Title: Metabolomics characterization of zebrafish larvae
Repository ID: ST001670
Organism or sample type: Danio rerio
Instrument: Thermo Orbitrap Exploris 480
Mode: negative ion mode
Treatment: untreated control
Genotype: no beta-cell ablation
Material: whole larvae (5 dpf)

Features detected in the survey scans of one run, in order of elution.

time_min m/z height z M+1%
7.07 203.046 6.4e5 - -
7.07 180.053 4.5e5 - -
7.07 293.114 3.9e5 - -
7.07 201.026 3.3e5 - -
7.07 298.093 2.0e5 - -
7.07 282.005 1.9e5 - -
7.07 187.025 1.8e5 - -
7.07 206.064 1.4e5 - -
7.07 111.009 1.0e5 - -
7.09 99.009 6.9e5 - -
7.09 155.002 6.7e5 - -
7.09 153.019 2.4e5 - -
7.09 449.076 2.2e5 - -
7.09 127.040 2.2e5 - -
7.09 255.113 1.9e5 - -
7.09 75.009 1.9e5 - -
7.09 249.059 1.4e5 - -
7.09 203.133 1.3e5 - -
7.09 193.035 1.1e5 - -
7.10 103.004 1.7e5 - -
7.10 391.151 1.5e5 - -
7.10 382.114 1.1e5 - -
7.10 83.025 9.5e4 - -
7.11 214.074 5.7e5 - -
7.11 208.061 3.5e5 - -
7.11 262.070 3.3e5 - -
7.11 110.072 2.6e5 - -
7.11 275.088 2.5e5 - -
7.11 245.078 2.3e5 - -
7.11 109.030 1.8e5 - -
7.11 406.111 1.7e5 - -
7.11 202.074 1.2e5 - -
7.11 399.096 1.1e5 - -
7.11 229.053 8.5e4 - -
7.12 417.581 6.8e5 - -
7.12 383.122 5.5e5 - -
7.12 333.077 4.9e5 - -
7.12 403.556 4.7e5 2 27
7.12 155.035 4.7e5 - -
7.12 201.041 4.3e5 - -
7.12 178.066 4.2e5 - -
7.12 181.064 4.0e5 - -
7.12 417.079 3.8e5 - -
7.12 295.998 3.6e5 - -
7.12 190.094 3.0e5 - -
7.12 188.033 2.9e5 - -
7.12 838.174 2.0e5 - -
7.12 248.054 1.8e5 - -
7.12 302.981 1.7e5 - -
7.12 332.125 1.6e5 - -
7.12 318.102 1.3e5 - -
7.12 151.040 1.3e5 - -
7.12 342.167 1.1e5 - -
7.12 119.050 1.1e5 - -
7.13 276.055 6.7e5 - -
7.13 271.004 4.9e5 - -
7.13 195.074 1.9e5 - -
7.13 286.978 1.4e5 - -
7.13 95.014 9.5e4 - -
7.13 97.030 7.8e4 - -
7.13 278.043 6.1e4 - -
7.14 328.071 5.9e5 - -
7.14 327.063 3.7e5 - -
7.14 129.019 3.7e5 - -
7.14 125.005 1.1e5 - -
7.15 641.091 3.2e5 1 43
7.15 395.071 2.1e5 - -
7.15 79.957 1.7e5 - -
7.16 395.572 7.0e5 - -
7.16 794.157 3.9e5 - -
7.16 499.051 2.6e5 - -
7.16 793.153 2.3e5 - -
7.16 279.099 2.2e5 - -
7.16 71.014 1.1e5 - -
7.16 565.121 8.9e4 - -
7.18 299.055 6.4e5 - -
7.18 88.040 4.9e5 - -
7.18 231.062 4.2e5 - -
7.18 175.038 3.7e5 - -
7.18 382.550 2.9e5 - -
7.18 349.089 2.1e5 - -
7.18 360.130 1.8e5 - -
7.18 179.039 1.7e5 - -
7.18 125.007 1.4e5 - -
7.18 321.038 1.4e5 - -
7.18 257.078 1.3e5 - -
7.18 146.082 1.0e5 - -
7.19 156.030 6.6e5 - -
7.19 151.043 5.4e5 - -
7.19 121.082 3.6e5 - -
7.19 181.058 3.6e5 - -
7.19 115.004 3.0e5 - -
7.19 154.018 2.0e5 - -
7.19 110.985 1.8e5 - -
7.19 112.040 1.1e5 - -
7.19 158.021 7.7e4 - -
7.20 89.036 5.0e5 - -
7.20 286.060 4.3e5 - -
7.20 317.085 3.7e5 - -
7.20 473.225 3.3e5 - -
